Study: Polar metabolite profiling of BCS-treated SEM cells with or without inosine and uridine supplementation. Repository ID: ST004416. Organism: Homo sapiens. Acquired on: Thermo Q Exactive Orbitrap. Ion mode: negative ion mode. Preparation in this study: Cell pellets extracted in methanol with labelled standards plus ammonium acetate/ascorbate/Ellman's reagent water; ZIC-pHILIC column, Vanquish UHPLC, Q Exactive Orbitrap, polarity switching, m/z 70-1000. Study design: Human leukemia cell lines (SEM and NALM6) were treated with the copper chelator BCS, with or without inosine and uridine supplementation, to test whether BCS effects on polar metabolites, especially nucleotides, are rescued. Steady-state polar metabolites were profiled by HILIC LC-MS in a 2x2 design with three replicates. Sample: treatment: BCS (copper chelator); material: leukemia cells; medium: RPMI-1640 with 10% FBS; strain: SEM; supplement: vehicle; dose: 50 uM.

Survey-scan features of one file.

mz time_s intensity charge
394.757 886 2.4e4 -
243.180 886 1.8e4 -
269.131 886 1.7e4 -
258.921 887 1.6e5 -
275.041 887 1.1e5 -
220.147 887 2.7e4 -
138.972 887 2.3e4 -
381.988 887 2.0e4 -
433.062 887 2.0e4 -
128.037 888 6.8e5 -
112.990 888 2.4e5 -
494.890 888 5.6e4 -
143.036 888 2.7e4 -
125.902 888 2.3e4 -
127.005 890 5.0e5 -
135.946 890 2.7e4 -
135.031 891 1.5e6 -
197.997 891 3.2e4 -
377.037 891 2.8e4 -
176.934 891 2.3e4 -
199.955 891 2.3e4 -
216.052 891 2.0e4 -
80.965 892 6.4e5 -
175.018 892 4.6e4 -
218.945 892 3.9e4 -
379.052 892 3.3e4 -
174.938 892 2.5e4 -
169.099 892 2.4e4 -
537.054 892 1.9e4 -
394.944 893 5.0e4 -
379.992 893 3.1e4 -
287.041 893 2.9e4 -
150.003 893 2.1e4 -
271.010 893 1.9e4 -
479.068 894 4.4e4 -
277.145 894 2.5e4 -
169.088 894 2.1e4 -
175.087 894 1.7e4 -
135.031 896 1.5e6 -
89.024 896 4.5e5 -
153.993 896 3.1e4 -
222.983 896 3.0e4 -
503.049 896 2.5e4 -
112.989 897 2.3e5 -
216.993 897 3.2e4 -
170.981 897 2.6e4 -
390.031 897 2.1e4 -
136.941 897 2.1e4 -
99.009 898 4.9e5 -
282.993 898 4.3e4 -
186.990 898 2.5e4 -
178.052 898 2.2e4 -
92.027 898 2.1e4 -
89.024 899 4.6e5 -
607.939 899 3.4e4 -
151.053 899 2.4e4 -
140.984 899 2.3e4 -
334.998 899 2.2e4 -
239.141 899 2.2e4 -
400.852 899 2.0e4 -
260.918 899 2.0e4 -
378.988 901 1.8e5 -
333.019 901 3.3e4 -
258.894 901 2.7e4 -
281.249 901 2.6e4 -
130.089 901 2.6e4 -
166.052 901 1.9e4 -
220.937 902 6.4e4 -
175.018 902 4.2e4 -
124.005 902 2.8e4 -
280.903 903 3.8e4 -
454.923 903 2.6e4 -
511.887 903 2.5e4 -
327.180 903 2.2e4 -
213.988 903 1.9e4 -
131.073 903 1.8e4 -
176.036 903 1.7e4 -
432.942 904 6.4e4 -
102.742 904 3.6e4 -
292.982 904 3.1e4 -
398.956 904 2.7e4 -
127.078 904 2.3e4 -
77.970 904 2.1e4 -
183.000 904 2.1e4 -
235.122 904 2.0e4 -
224.057 904 2.0e4 -
273.025 904 1.9e4 -
168.980 904 1.9e4 -
322.980 905 1.4e5 -
508.927 905 3.9e4 -
492.932 905 3.0e4 -
410.741 905 2.9e4 -
238.892 905 2.8e4 -
336.869 905 2.5e4 -
80.965 907 6.4e5 -
410.938 907 7.7e4 -
510.886 907 7.5e4 -
410.997 907 5.0e4 -
414.950 907 2.9e4 -
130.052 907 2.5e4 -
154.985 907 1.9e4 -
182.015 907 1.9e4 -
366.987 907 1.8e4 -
806.936 908 5.4e4 -
259.921 908 4.2e4 -
169.989 908 3.5e4 -
488.937 908 2.8e4 -
197.996 908 2.8e4 -
427.958 908 2.8e4 -
135.022 908 2.5e4 -
269.212 908 2.0e4 -
376.861 908 1.8e4 -
138.021 909 5.3e5 -
212.974 909 1.4e5 -
410.931 909 1.1e5 -
167.977 909 8.9e4 -
320.896 909 5.1e4 -
822.931 909 4.9e4 -
309.916 909 3.5e4 -
288.975 909 2.9e4 -
189.042 909 2.5e4 -
135.031 910 1.5e6 -
102.020 910 2.7e4 -
365.008 910 2.7e4 -
323.984 910 2.5e4 -
291.036 910 2.2e4 -
130.016 911 2.9e4 -
411.185 911 2.6e4 -
92.027 911 2.5e4 -
126.987 911 2.5e4 -
335.902 911 2.3e4 -
228.999 913 1.1e5 -
174.938 913 3.0e4 -
380.863 913 2.1e4 -
80.965 914 6.3e5 -
145.016 914 4.7e5 -
533.059 914 3.1e4 -
180.031 914 2.6e4 -
142.052 914 2.0e4 -
90.028 914 2.0e4 -
197.978 915 3.0e4 -
225.005 915 2.7e4 -
204.031 915 2.4e4 -
275.979 915 2.4e4 -
268.046 915 2.3e4 -
401.036 915 2.1e4 -
121.001 916 2.3e4 -
260.918 916 2.1e4 -
77.970 916 2.0e4 -
297.917 916 1.8e4 -
335.008 917 7.4e4 -
132.032 919 2.5e4 -
334.998 919 1.9e4 -
111.030 919 1.8e4 -
298.914 920 7.2e4 -
336.869 920 2.7e4 -
135.972 920 2.5e4 -
240.871 920 2.5e4 -
398.967 920 2.4e4 -
94.984 920 2.4e4 -
174.014 920 2.4e4 -
245.954 921 8.4e4 -
175.034 921 4.6e4 -
85.004 921 3.6e4 -
337.041 921 3.0e4 -
197.997 921 2.6e4 -
177.093 921 2.1e4 -
394.757 922 2.7e4 -
125.901 922 2.6e4 -
391.982 922 2.6e4 -
317.015 922 2.4e4 -
205.000 922 2.0e4 -
135.021 922 1.7e4 -
271.987 924 1.1e5 -
197.959 924 5.2e4 -
141.003 925 1.0e5 -
365.975 925 2.5e4 -
233.031 925 2.3e4 -
261.025 925 2.3e4 -
260.929 925 2.0e4 -
381.970 925 1.7e4 -
145.016 926 4.2e5 -
444.948 926 3.3e5 -
444.965 926 8.5e4 -
184.992 926 4.3e4 -
333.010 926 3.9e4 -
395.177 926 2.4e4 -
194.047 926 2.3e4 -
277.057 926 2.1e4 -
197.098 927 1.9e4 -
222.983 928 2.3e4 -
182.994 928 2.3e4 -
466.929 928 2.3e4 -
103.041 928 2.0e4 -
138.003 930 6.4e4 -
359.026 930 6.2e4 -
257.925 930 4.9e4 -
127.041 930 2.5e4 -
185.010 930 2.3e4 -
213.187 930 2.2e4 -
